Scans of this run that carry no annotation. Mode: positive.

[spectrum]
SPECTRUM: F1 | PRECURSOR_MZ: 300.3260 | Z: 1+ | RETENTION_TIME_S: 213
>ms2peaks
44.986,16%; 54.939,25%; 56.957,100%; 57.889,25%
68.984,15%; 70.963,46%; 85.044,50%; 86.016,12%
88.968,59%; 106.982,19%; 109.026,15%; 111.115,12%
112.938,15%; 121.050,24%; 124.140,11%; 132.972,45%
146.957,11%; 164.150,15%; 176.228,15%; 188.111,26%
196.960,20%; 236.202,11%; 240.080,14%; 247.219,13%
282.077,65%; 283.306,12%; 283.913,27%; 286.127,17%

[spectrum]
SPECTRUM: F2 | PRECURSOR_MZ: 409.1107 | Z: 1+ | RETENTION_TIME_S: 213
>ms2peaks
84.060,15%; 85.034,13%; 100.121,10%; 101.140,15%
108.870,13%; 111.094,10%; 123.861,11%; 125.955,10%
163.936,11%; 194.915,11%; 229.024,31%; 229.986,100%
238.048,11%; 243.097,20%; 255.202,18%; 270.939,46%
271.937,20%; 294.292,10%; 300.224,20%; 305.119,12%
310.159,12%; 312.260,15%; 326.201,18%; 333.764,17%
350.106,15%; 363.937,10%; 374.124,12%; 390.966,16%

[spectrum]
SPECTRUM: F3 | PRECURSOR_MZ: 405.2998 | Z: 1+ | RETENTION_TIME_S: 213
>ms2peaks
57.029,69%; 71.047,69%; 73.046,14%; 92.979,14%
100.050,22%; 127.084,16%; 149.029,100%; 150.022,16%
162.862,15%; 210.117,14%; 221.268,21%; 222.215,24%
223.062,21%; 223.950,72%; 224.876,18%; 226.096,64%
227.051,62%; 227.758,34%; 228.129,28%; 230.075,41%
240.149,36%; 242.067,29%; 298.083,40%; 300.079,36%
302.002,41%; 352.386,18%; 359.159,19%; 376.832,16%

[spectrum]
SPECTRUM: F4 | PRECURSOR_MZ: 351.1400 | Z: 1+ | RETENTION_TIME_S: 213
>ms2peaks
56.936,10%; 58.954,14%; 101.071,100%; 102.062,8%
115.142,6%; 123.096,8%; 126.971,5%; 136.911,7%
165.187,7%; 172.968,5%; 176.934,5%; 179.047,6%
187.239,6%; 214.965,7%; 227.755,26%; 228.124,67%
242.130,5%; 245.084,10%; 249.000,14%; 261.092,7%
293.298,9%; 302.333,5%; 309.279,7%; 315.277,7%
332.877,26%; 333.238,6%; 333.941,5%; 334.693,5%

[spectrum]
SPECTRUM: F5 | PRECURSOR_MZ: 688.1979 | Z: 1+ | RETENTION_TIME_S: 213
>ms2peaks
91.013,19%; 93.010,18%; 158.817,19%; 166.850,15%
183.059,15%; 237.008,18%; 238.916,18%; 240.873,35%
244.865,22%; 285.010,20%; 286.981,21%; 291.157,29%
296.126,14%; 342.042,14%; 343.022,18%; 355.884,24%
356.650,34%; 358.926,100%; 362.040,53%; 373.758,19%
401.032,18%; 421.371,16%; 430.296,23%; 433.154,18%
471.790,17%; 477.896,18%; 507.836,14%; 520.246,24%

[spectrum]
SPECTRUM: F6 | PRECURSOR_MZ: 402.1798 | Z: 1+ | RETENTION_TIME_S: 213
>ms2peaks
72.972,11%; 73.961,7%; 91.105,12%; 99.007,100%
100.067,37%; 129.098,9%; 148.980,22%; 150.008,11%
157.063,7%; 167.076,21%; 168.049,9%; 171.061,34%
185.060,10%; 220.980,38%; 222.032,37%; 225.003,80%
226.035,85%; 226.897,6%; 227.202,5%; 239.057,39%
240.037,60%; 294.925,10%; 295.248,10%; 296.135,63%
299.019,10%; 299.927,29%; 313.813,6%; 314.219,18%

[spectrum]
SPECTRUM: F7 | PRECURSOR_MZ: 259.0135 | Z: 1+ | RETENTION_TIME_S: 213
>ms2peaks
54.972,23%; 57.052,34%; 68.958,17%; 81.087,18%
86.059,18%; 95.064,14%; 99.135,23%; 100.971,61%
111.036,68%; 125.008,14%; 129.039,46%; 147.087,19%
149.120,15%; 156.880,17%; 158.943,100%; 161.034,22%
166.928,21%; 173.161,14%; 175.001,20%; 183.048,18%
185.076,22%; 188.870,15%; 198.942,26%; 213.002,51%
215.028,98%; 217.111,16%; 231.183,18%; 241.105,31%

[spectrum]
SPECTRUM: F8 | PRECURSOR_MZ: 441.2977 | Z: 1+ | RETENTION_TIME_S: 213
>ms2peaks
99.027,100%; 352.118,29%

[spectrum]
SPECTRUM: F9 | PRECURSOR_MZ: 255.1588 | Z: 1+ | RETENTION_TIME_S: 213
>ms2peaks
54.965,46%; 56.954,100%; 66.975,20%; 68.943,69%
71.018,22%; 80.960,32%; 83.101,44%; 85.024,40%
95.029,41%; 96.996,47%; 99.049,23%; 111.122,50%
113.879,22%; 121.058,48%; 123.024,30%; 125.071,16%
135.126,39%; 137.148,21%; 142.069,31%; 149.000,17%
170.980,21%; 177.093,18%; 178.964,19%; 191.070,21%
199.178,38%; 211.061,21%; 219.166,30%; 237.039,46%

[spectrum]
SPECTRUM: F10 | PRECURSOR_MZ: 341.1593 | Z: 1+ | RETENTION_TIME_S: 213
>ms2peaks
54.909,19%; 56.955,19%; 71.081,7%; 74.005,33%
80.975,7%; 84.997,18%; 90.951,84%; 92.024,33%
99.036,100%; 100.045,48%; 112.121,6%; 135.118,9%
169.089,9%; 174.984,8%; 178.168,10%; 188.019,5%
201.023,6%; 208.868,5%; 232.933,9%; 263.995,6%
265.280,16%; 271.224,5%; 286.157,7%; 289.062,22%
313.760,5%; 324.221,13%; 325.845,32%; 326.252,14%

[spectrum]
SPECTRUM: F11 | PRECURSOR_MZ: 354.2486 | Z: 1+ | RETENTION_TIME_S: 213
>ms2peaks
54.977,10%; 58.916,51%; 70.987,31%; 82.984,7%
85.069,7%; 87.018,100%; 98.992,27%; 99.981,7%
100.924,8%; 103.061,36%; 123.111,6%; 128.123,6%
137.964,8%; 141.048,9%; 142.134,6%; 169.996,8%
212.269,8%; 225.086,7%; 237.089,8%; 252.858,9%
284.147,9%; 284.864,15%; 290.255,8%; 298.210,14%
312.138,8%; 312.700,7%; 329.932,6%; 336.328,8%

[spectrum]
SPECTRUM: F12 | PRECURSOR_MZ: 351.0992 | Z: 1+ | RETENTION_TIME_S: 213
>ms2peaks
56.903,9%; 95.021,7%; 100.988,100%; 120.937,5%
133.076,5%; 135.163,15%; 140.999,7%; 146.818,5%
160.913,5%; 164.141,5%; 165.071,10%; 188.951,6%
191.104,5%; 195.060,7%; 208.932,6%; 209.818,5%
218.084,5%; 228.053,62%; 228.811,8%; 231.043,10%
232.904,6%; 237.068,8%; 273.194,5%; 290.935,11%
305.064,5%; 307.999,6%; 315.128,7%; 333.097,48%

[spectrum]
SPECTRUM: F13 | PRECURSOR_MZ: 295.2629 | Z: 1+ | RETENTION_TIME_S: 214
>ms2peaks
56.988,6%; 73.045,23%; 91.002,24%; 137.060,2%
193.169,2%; 221.103,2%; 225.000,100%; 227.007,16%
277.092,2%

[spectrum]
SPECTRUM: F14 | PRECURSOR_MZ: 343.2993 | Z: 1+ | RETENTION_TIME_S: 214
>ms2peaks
56.905,8%; 68.989,8%; 72.963,30%; 73.887,5%
80.916,5%; 91.031,18%; 94.995,7%; 98.983,10%
101.078,15%; 105.009,53%; 111.094,14%; 115.011,6%
123.072,7%; 129.041,10%; 137.120,5%; 149.098,12%
162.967,100%; 179.183,5%; 186.946,10%; 201.994,8%
220.077,20%; 240.101,6%; 244.967,5%; 247.240,7%
259.147,11%; 325.000,7%; 325.337,8%; 327.208,18%

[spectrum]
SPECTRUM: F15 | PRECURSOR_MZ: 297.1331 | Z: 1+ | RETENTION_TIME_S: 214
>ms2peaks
56.006,12%; 56.942,26%; 58.995,19%; 71.032,13%
72.929,26%; 74.062,10%; 74.930,14%; 81.053,31%
82.111,14%; 86.993,11%; 87.957,16%; 91.000,23%
92.007,9%; 92.986,11%; 98.984,59%; 111.083,10%
121.143,13%; 182.040,14%; 196.041,10%; 224.770,16%
225.953,47%; 226.924,29%; 227.280,22%; 228.063,100%
280.088,24%; 282.046,12%; 282.905,10%; 283.949,17%

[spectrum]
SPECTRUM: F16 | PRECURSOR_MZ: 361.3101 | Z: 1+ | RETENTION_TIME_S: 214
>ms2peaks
56.901,51%; 68.960,15%; 70.877,21%; 82.956,22%
84.984,24%; 95.134,18%; 99.005,16%; 107.144,15%
111.109,13%; 115.041,16%; 125.130,14%; 129.048,100%
144.940,16%; 164.021,23%; 175.025,14%; 184.893,34%
219.007,15%; 225.981,26%; 237.967,11%; 271.909,21%
287.085,12%; 301.087,11%; 315.098,17%; 325.067,22%
326.916,14%; 332.946,13%; 343.190,28%; 344.918,13%

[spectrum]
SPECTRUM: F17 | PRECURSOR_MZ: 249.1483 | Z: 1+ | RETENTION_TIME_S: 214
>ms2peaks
56.912,55%; 58.973,34%; 66.972,9%; 81.036,22%
86.084,26%; 93.043,14%; 105.123,14%; 109.054,33%
111.006,10%; 118.075,54%; 119.091,11%; 121.004,12%
131.082,9%; 133.017,32%; 134.988,11%; 137.118,16%
145.019,20%; 147.158,26%; 151.155,9%; 159.077,11%
160.054,16%; 161.069,100%; 187.091,13%; 189.098,17%
190.972,16%; 193.092,94%; 203.221,15%; 231.016,16%

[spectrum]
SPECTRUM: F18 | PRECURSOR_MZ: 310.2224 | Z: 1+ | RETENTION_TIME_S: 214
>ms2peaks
56.931,25%; 58.994,69%; 68.949,10%; 85.065,8%
86.041,5%; 88.022,5%; 94.938,4%; 98.967,5%
101.099,100%; 117.034,5%; 118.020,7%; 122.977,9%
148.971,8%; 153.141,5%; 159.055,11%; 162.892,6%
180.149,6%; 205.041,5%; 209.818,5%; 211.209,5%
222.284,14%; 241.800,5%; 247.138,5%; 250.142,5%
265.084,22%; 282.242,8%; 292.137,17%; 310.224,45%

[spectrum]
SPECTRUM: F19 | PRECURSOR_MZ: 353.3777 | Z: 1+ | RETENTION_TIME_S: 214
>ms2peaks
54.920,15%; 56.972,76%; 58.913,20%; 69.072,27%
83.037,23%; 85.015,20%; 99.025,100%; 100.140,39%
100.959,8%; 111.149,20%; 125.143,17%; 133.142,9%
136.983,9%; 174.944,7%; 181.153,10%; 187.074,8%
193.145,10%; 209.111,7%; 230.231,7%; 233.086,7%
247.180,8%; 265.024,11%; 283.212,9%; 295.010,7%
317.179,10%; 324.938,11%; 335.250,29%; 336.084,7%

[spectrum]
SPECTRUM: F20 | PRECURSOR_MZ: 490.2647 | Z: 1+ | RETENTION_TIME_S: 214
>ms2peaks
82.993,8%; 86.115,4%; 98.936,100%; 102.997,8%
119.051,4%; 120.908,5%; 133.009,9%; 209.159,5%
223.006,4%; 226.063,4%; 246.036,5%; 284.150,7%
300.858,5%; 313.127,4%; 315.343,4%; 331.134,11%
339.407,8%; 358.838,5%; 371.134,4%; 371.453,4%
401.107,9%; 401.958,4%; 402.439,8%; 421.895,6%
444.257,6%; 454.237,5%; 462.216,9%; 472.171,6%

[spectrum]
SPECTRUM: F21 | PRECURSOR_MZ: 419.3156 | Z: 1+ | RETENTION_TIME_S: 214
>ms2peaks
56.939,32%; 71.022,26%; 72.042,8%; 83.969,4%
85.073,12%; 123.056,5%; 148.927,21%; 150.024,13%
151.068,11%; 171.038,100%; 171.884,21%; 172.222,39%
192.051,7%; 193.082,6%; 202.844,4%; 209.081,6%
221.030,8%; 228.178,5%; 280.145,7%; 282.872,4%
298.059,4%; 301.036,5%; 342.121,5%; 358.930,5%
376.187,6%; 378.148,12%; 385.281,4%; 403.434,7%

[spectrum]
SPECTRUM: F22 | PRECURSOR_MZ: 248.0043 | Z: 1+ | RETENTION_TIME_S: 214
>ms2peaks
44.940,41%; 54.914,49%; 56.943,42%; 71.044,70%
97.094,45%; 98.984,55%; 101.035,66%; 114.108,37%
120.006,41%; 126.903,42%; 131.084,82%; 135.883,38%
139.921,55%; 150.054,38%; 163.820,62%; 164.159,81%
167.016,79%; 170.088,82%; 174.150,77%; 202.116,56%
204.081,46%; 213.097,49%; 220.091,48%; 224.859,77%
225.278,75%; 229.997,100%; 231.203,74%; 237.985,37%

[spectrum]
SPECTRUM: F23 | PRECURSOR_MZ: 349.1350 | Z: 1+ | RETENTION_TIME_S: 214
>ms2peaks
56.921,20%; 71.068,4%; 84.970,6%; 99.063,13%
119.037,6%; 120.963,4%; 124.159,4%; 136.959,4%
147.001,100%; 149.029,13%; 179.100,3%; 209.177,3%
210.060,3%; 212.869,3%; 219.115,3%; 228.946,29%
237.070,6%; 245.983,7%; 247.008,4%; 257.081,4%
271.071,5%; 277.271,3%; 285.094,3%; 303.186,5%
313.128,4%; 321.332,6%; 331.005,3%; 332.260,3%

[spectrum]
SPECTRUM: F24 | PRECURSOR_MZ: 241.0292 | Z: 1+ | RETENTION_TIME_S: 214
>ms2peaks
54.997,87%; 57.018,100%; 67.031,35%; 68.947,79%
71.003,62%; 73.008,21%; 83.011,91%; 85.110,53%
93.006,36%; 97.055,39%; 99.021,35%; 109.023,37%
111.052,32%; 114.053,31%; 121.059,31%; 123.035,24%
125.017,26%; 135.146,23%; 141.158,23%; 145.024,20%
149.048,21%; 157.019,33%; 158.951,20%; 167.031,25%
185.095,35%; 197.039,38%; 213.156,65%; 223.032,53%

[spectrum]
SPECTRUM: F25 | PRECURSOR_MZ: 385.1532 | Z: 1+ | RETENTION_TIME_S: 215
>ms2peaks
72.983,23%; 91.110,20%; 123.144,7%; 148.885,27%
149.878,8%; 161.891,6%; 167.057,28%; 168.173,9%
169.151,9%; 218.001,6%; 221.045,24%; 223.043,22%
225.017,67%; 225.982,19%; 227.026,100%; 228.917,17%
238.948,14%; 240.122,15%; 241.001,38%; 246.056,11%
297.231,20%; 297.920,7%; 298.990,19%; 300.794,13%
301.137,18%; 313.063,6%; 315.083,13%; 341.095,8%

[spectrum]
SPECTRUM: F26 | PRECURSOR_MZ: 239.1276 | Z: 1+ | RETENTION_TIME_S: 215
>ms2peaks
42.951,8%; 44.909,58%; 54.931,10%; 56.980,30%
58.965,18%; 71.014,12%; 73.005,43%; 83.088,10%
85.023,7%; 88.994,50%; 91.013,92%; 95.052,18%
97.068,12%; 105.038,51%; 107.104,8%; 111.128,10%
113.051,8%; 119.026,22%; 123.050,33%; 133.074,25%
137.000,15%; 148.949,11%; 151.094,8%; 162.985,20%
165.029,15%; 193.113,8%; 203.099,9%; 221.072,100%

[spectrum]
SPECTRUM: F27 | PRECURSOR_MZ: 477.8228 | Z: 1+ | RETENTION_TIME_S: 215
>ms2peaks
79.987,22%; 150.992,35%; 220.993,31%; 221.978,32%
222.865,30%; 223.203,28%; 223.858,26%; 225.042,27%
226.135,34%; 227.898,32%; 239.087,100%; 240.065,42%
241.065,37%; 242.017,45%; 284.195,25%; 295.811,23%
297.967,24%; 299.819,20%; 300.955,83%; 301.824,46%
313.929,30%; 316.202,22%; 359.022,22%; 372.006,88%
422.438,24%; 422.907,26%; 433.247,28%; 440.993,20%

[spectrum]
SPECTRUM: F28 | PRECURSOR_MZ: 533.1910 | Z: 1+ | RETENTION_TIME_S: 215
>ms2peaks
73.013,37%; 84.061,11%; 120.033,11%; 148.976,92%
164.878,11%; 167.017,21%; 167.980,14%; 195.103,11%
209.787,10%; 221.041,81%; 221.942,57%; 224.993,62%
226.086,38%; 226.919,10%; 239.140,100%; 239.810,31%
240.194,82%; 243.113,10%; 280.856,19%; 284.877,10%
298.789,35%; 299.222,29%; 299.912,24%; 313.194,11%
314.069,12%; 370.047,13%; 371.220,12%; 421.304,10%

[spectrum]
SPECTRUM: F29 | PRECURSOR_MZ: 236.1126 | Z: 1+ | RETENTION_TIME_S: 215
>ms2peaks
56.014,5%; 56.996,27%; 58.058,8%; 58.984,5%
76.986,9%; 95.042,42%; 101.004,2%; 105.085,9%
107.025,2%; 133.160,3%; 134.974,2%; 140.914,47%
145.107,2%; 158.982,3%; 161.173,2%; 179.092,11%
180.076,16%; 218.114,2%; 219.013,100%

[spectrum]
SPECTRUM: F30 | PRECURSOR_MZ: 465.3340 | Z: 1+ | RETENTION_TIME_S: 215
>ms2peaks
56.905,27%; 64.909,29%; 91.060,26%; 147.173,16%
171.055,36%; 178.991,45%; 180.826,17%; 184.182,15%
198.238,18%; 222.907,15%; 223.280,38%; 239.982,16%
307.168,17%; 311.339,16%; 341.166,24%; 345.026,22%
362.256,34%; 362.837,100%; 363.205,56%; 367.125,29%
392.961,30%; 393.966,21%; 412.190,20%; 423.366,16%
432.111,17%; 432.953,34%; 433.265,46%; 449.214,51%

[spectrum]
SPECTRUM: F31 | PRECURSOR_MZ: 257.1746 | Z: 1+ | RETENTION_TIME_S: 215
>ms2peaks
54.920,33%; 56.935,76%; 67.069,19%; 69.047,34%
71.070,45%; 81.082,21%; 82.986,23%; 89.067,13%
95.032,37%; 97.015,30%; 108.091,100%; 119.108,14%
120.944,20%; 122.151,43%; 123.062,17%; 136.057,52%
138.967,14%; 141.124,16%; 142.068,54%; 147.028,19%
155.028,14%; 159.007,14%; 169.833,16%; 183.059,30%
193.213,13%; 198.911,17%; 211.251,19%; 239.178,17%

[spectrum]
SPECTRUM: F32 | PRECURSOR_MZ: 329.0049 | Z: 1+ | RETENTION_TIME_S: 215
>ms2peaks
81.037,6%; 84.965,7%; 88.043,6%; 91.056,100%
93.124,6%; 94.942,5%; 98.944,54%; 109.132,6%
121.125,5%; 123.094,4%; 127.040,4%; 133.066,5%
137.115,3%; 149.106,40%; 150.841,5%; 154.148,3%
188.170,4%; 197.109,4%; 223.046,7%; 225.073,4%
227.011,8%; 238.987,4%; 240.966,9%; 249.011,5%
259.013,5%; 267.266,4%; 277.000,4%; 277.302,5%

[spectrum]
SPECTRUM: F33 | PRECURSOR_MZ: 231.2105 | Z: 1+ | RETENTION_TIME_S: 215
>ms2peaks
56.944,91%; 66.927,48%; 69.035,98%; 80.932,92%
97.053,64%; 101.010,41%; 106.901,50%; 119.063,45%
121.138,100%; 129.121,60%; 131.109,41%; 134.975,44%
147.093,54%; 149.069,46%; 153.084,47%; 156.921,67%
158.947,61%; 161.005,48%; 163.210,36%; 174.937,49%
185.193,100%; 187.050,45%; 189.162,41%; 195.008,42%
203.146,37%; 212.751,41%; 213.103,69%; 213.945,65%

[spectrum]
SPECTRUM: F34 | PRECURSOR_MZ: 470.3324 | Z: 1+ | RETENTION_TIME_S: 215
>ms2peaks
87.111,100%; 108.967,21%; 111.917,22%; 130.960,19%
141.991,79%; 142.857,19%; 171.156,26%; 179.080,18%
207.893,26%; 221.145,25%; 227.786,18%; 243.137,38%
244.166,53%; 257.010,20%; 269.276,28%; 270.844,18%
277.077,22%; 278.145,19%; 328.932,31%; 361.352,19%
368.893,28%; 372.128,42%; 391.326,27%; 399.797,34%
416.787,29%; 435.233,67%; 442.302,32%; 453.516,21%

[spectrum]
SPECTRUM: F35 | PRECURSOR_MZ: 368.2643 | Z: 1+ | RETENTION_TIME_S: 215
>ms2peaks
72.985,8%; 91.056,6%; 148.994,100%; 167.045,74%
224.874,4%; 225.227,2%; 281.062,21%; 282.947,7%
299.052,98%; 327.146,33%

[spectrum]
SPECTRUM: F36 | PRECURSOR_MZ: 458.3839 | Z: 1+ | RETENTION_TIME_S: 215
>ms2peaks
64.968,19%; 71.085,12%; 86.973,12%; 109.129,21%
121.143,24%; 123.095,18%; 127.021,95%; 139.067,23%
152.808,15%; 180.948,19%; 182.903,11%; 185.091,21%
199.092,54%; 203.082,100%; 242.034,16%; 292.888,13%
299.120,18%; 331.030,14%; 336.674,20%; 344.742,16%
368.210,13%; 387.129,25%; 390.733,17%; 398.019,24%
406.810,16%; 421.801,15%; 423.243,14%; 448.980,13%

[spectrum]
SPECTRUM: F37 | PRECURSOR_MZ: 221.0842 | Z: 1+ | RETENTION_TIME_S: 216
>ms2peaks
69.010,2%; 73.024,14%; 75.098,9%; 89.082,2%
91.057,12%; 92.005,3%; 92.990,7%; 94.962,4%
97.092,2%; 107.090,5%; 109.114,4%; 121.069,5%
123.149,3%; 135.056,2%; 148.961,100%; 176.968,7%
208.940,3%

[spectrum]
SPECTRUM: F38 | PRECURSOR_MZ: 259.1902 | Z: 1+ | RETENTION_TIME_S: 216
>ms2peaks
56.992,38%; 80.970,20%; 86.109,22%; 95.104,19%
98.937,35%; 101.065,43%; 105.082,25%; 110.971,100%
119.110,21%; 122.988,21%; 129.031,64%; 135.005,40%
147.018,43%; 149.015,26%; 157.079,22%; 158.959,74%
161.015,26%; 174.834,38%; 175.204,22%; 182.920,28%
184.955,32%; 210.987,21%; 212.947,66%; 214.836,32%
215.162,61%; 231.084,29%; 240.907,36%; 241.235,27%

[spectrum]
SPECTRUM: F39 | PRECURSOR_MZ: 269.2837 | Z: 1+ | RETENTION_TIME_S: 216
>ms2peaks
56.995,10%; 69.023,4%; 71.004,5%; 81.061,7%
83.014,5%; 85.065,4%; 95.008,3%; 97.028,4%
99.068,100%; 109.077,3%; 111.102,2%; 121.056,2%
123.091,2%; 241.118,2%; 251.120,3%

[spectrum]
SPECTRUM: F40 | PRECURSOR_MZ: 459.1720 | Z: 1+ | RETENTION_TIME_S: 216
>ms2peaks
72.982,37%; 91.076,39%; 108.135,9%; 148.916,76%
150.109,20%; 167.065,57%; 168.066,19%; 201.055,15%
203.198,17%; 220.952,49%; 222.147,53%; 224.996,100%
225.850,45%; 226.232,39%; 226.991,12%; 228.008,13%
229.857,10%; 239.094,93%; 239.990,65%; 281.186,13%
281.929,17%; 283.943,11%; 296.145,18%; 299.156,73%
300.017,58%; 370.012,22%; 397.746,10%; 398.683,9%

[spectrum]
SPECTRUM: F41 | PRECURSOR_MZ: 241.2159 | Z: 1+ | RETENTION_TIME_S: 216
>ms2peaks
55.042,73%; 56.984,100%; 69.049,88%; 71.086,44%
81.108,58%; 83.054,84%; 86.110,38%; 91.031,33%
95.048,45%; 96.942,40%; 105.088,57%; 108.956,42%
111.130,55%; 113.047,27%; 113.961,35%; 120.995,42%
134.973,31%; 149.009,27%; 153.002,30%; 155.135,29%
156.981,47%; 177.074,31%; 181.081,27%; 184.920,61%
196.092,28%; 196.933,77%; 212.960,44%; 223.031,95%

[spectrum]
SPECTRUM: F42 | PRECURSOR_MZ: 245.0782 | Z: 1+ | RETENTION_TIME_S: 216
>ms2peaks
54.942,58%; 72.973,21%; 83.056,46%; 84.100,33%
85.068,14%; 86.013,23%; 94.966,20%; 96.998,34%
98.962,63%; 103.081,12%; 107.004,13%; 111.065,20%
115.046,16%; 119.131,16%; 144.861,31%; 145.166,32%
159.013,13%; 160.133,15%; 160.909,62%; 162.926,100%
171.081,14%; 178.856,13%; 189.182,12%; 204.049,57%
216.974,39%; 218.884,19%; 222.086,91%; 226.991,17%

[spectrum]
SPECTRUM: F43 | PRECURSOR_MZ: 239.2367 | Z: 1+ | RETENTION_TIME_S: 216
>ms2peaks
56.979,28%; 58.888,17%; 68.935,7%; 73.027,39%
81.050,18%; 83.042,6%; 88.993,27%; 91.023,52%
95.056,18%; 105.075,36%; 108.939,16%; 111.065,6%
120.965,7%; 122.999,18%; 125.071,11%; 133.090,18%
137.133,8%; 139.080,6%; 155.026,8%; 160.987,13%
163.017,10%; 174.977,6%; 179.143,10%; 181.069,7%
183.067,11%; 193.074,13%; 202.938,6%; 221.111,100%

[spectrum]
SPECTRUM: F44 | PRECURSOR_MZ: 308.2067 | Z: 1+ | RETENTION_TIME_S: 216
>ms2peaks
57.029,27%; 58.894,53%; 72.915,12%; 74.906,10%
83.114,14%; 85.031,5%; 94.989,6%; 101.055,100%
113.888,6%; 115.126,16%; 121.065,27%; 122.073,14%
129.124,5%; 131.080,9%; 151.187,7%; 157.193,6%
159.059,5%; 170.963,8%; 172.946,7%; 196.922,14%
198.021,8%; 214.163,13%; 222.072,12%; 246.921,11%
249.039,20%; 254.956,7%; 290.301,10%; 290.982,11%

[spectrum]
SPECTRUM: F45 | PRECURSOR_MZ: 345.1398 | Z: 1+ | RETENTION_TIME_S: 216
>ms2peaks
71.981,8%; 83.006,11%; 86.021,8%; 91.105,12%
97.031,9%; 99.032,20%; 101.101,7%; 111.029,7%
129.118,8%; 149.132,7%; 185.024,12%; 196.999,7%
199.057,11%; 203.212,7%; 204.041,47%; 221.259,7%
222.012,100%; 224.942,7%; 254.805,21%; 270.902,9%
271.281,8%; 272.845,9%; 274.706,7%; 285.256,13%
286.926,7%; 308.822,7%; 327.083,13%; 328.054,13%

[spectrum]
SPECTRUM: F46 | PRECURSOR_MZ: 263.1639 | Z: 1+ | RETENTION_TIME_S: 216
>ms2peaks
56.963,60%; 64.883,23%; 83.062,40%; 86.905,64%
94.934,65%; 100.926,29%; 108.994,48%; 113.108,26%
119.053,53%; 121.080,30%; 123.029,73%; 133.022,23%
136.970,46%; 147.015,24%; 149.067,57%; 150.974,59%
160.973,26%; 162.831,32%; 174.964,24%; 189.106,33%
200.840,22%; 203.038,29%; 204.192,22%; 207.059,27%
217.004,100%; 217.941,23%; 235.147,22%; 245.157,93%

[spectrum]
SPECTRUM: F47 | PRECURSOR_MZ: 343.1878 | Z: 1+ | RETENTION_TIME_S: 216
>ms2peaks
73.017,60%; 74.940,8%; 91.089,46%; 93.059,13%
95.106,10%; 98.994,21%; 100.020,7%; 101.074,13%
105.103,59%; 108.935,7%; 111.077,17%; 115.088,12%
120.953,9%; 146.942,7%; 162.975,100%; 202.147,38%
220.039,93%; 231.149,9%; 240.155,11%; 241.121,6%
271.107,8%; 281.066,8%; 284.799,7%; 300.736,6%
325.015,15%; 325.341,13%; 326.735,8%; 327.077,15%

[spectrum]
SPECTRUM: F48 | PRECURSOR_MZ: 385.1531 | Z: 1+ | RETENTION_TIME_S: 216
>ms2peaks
57.020,7%; 71.001,8%; 73.022,6%; 89.062,9%
91.048,9%; 101.041,16%; 111.004,23%; 114.885,6%
129.002,100%; 147.026,32%; 166.982,6%; 172.932,6%
175.045,6%; 200.996,6%; 221.987,6%; 223.075,6%
225.038,7%; 226.085,10%; 227.047,10%; 228.056,15%
230.023,7%; 245.067,6%; 284.917,17%; 298.991,9%
300.007,16%; 309.208,6%; 354.660,8%; 355.048,13%

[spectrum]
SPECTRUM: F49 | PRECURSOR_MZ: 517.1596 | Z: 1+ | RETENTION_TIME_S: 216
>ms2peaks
72.880,23%; 88.110,6%; 90.935,19%; 121.054,9%
142.032,5%; 148.955,8%; 202.902,11%; 221.063,93%
225.078,79%; 227.068,6%; 239.051,100%; 244.106,8%
282.987,6%; 294.969,10%; 301.146,6%; 316.899,9%
354.867,9%; 355.210,18%; 358.829,8%; 369.070,6%
370.262,7%; 385.966,5%; 411.231,7%; 428.162,10%
455.344,7%; 487.442,5%; 488.980,6%; 499.121,6%

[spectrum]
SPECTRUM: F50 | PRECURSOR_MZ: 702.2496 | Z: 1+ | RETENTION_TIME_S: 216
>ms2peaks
91.081,18%; 150.176,18%; 150.840,36%; 167.068,38%
220.958,35%; 221.996,53%; 223.259,61%; 225.066,65%
226.250,22%; 226.874,19%; 228.757,18%; 239.122,25%
240.062,32%; 241.041,47%; 260.138,21%; 297.089,47%
298.898,21%; 299.703,25%; 301.041,45%; 301.945,20%
356.947,27%; 358.830,19%; 361.032,20%; 370.992,100%
428.038,16%; 428.424,42%; 590.005,27%; 595.483,24%

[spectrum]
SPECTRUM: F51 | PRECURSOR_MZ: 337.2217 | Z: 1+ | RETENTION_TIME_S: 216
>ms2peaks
57.023,100%; 59.011,92%; 68.999,50%; 71.091,44%
83.103,58%; 86.918,91%; 94.868,29%; 97.087,38%
105.060,37%; 109.121,31%; 122.922,35%; 138.857,36%
141.038,40%; 144.979,41%; 147.005,34%; 173.094,51%
179.065,33%; 186.901,46%; 192.903,36%; 204.930,48%
207.161,45%; 241.063,28%; 249.838,40%; 263.085,49%
273.238,60%; 291.204,30%; 301.114,31%; 319.115,89%

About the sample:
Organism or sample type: Homo sapiens
Instrument: Orbitrap Eclipse
Material: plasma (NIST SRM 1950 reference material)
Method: MS/MS in quadrupole linear ion trap
Data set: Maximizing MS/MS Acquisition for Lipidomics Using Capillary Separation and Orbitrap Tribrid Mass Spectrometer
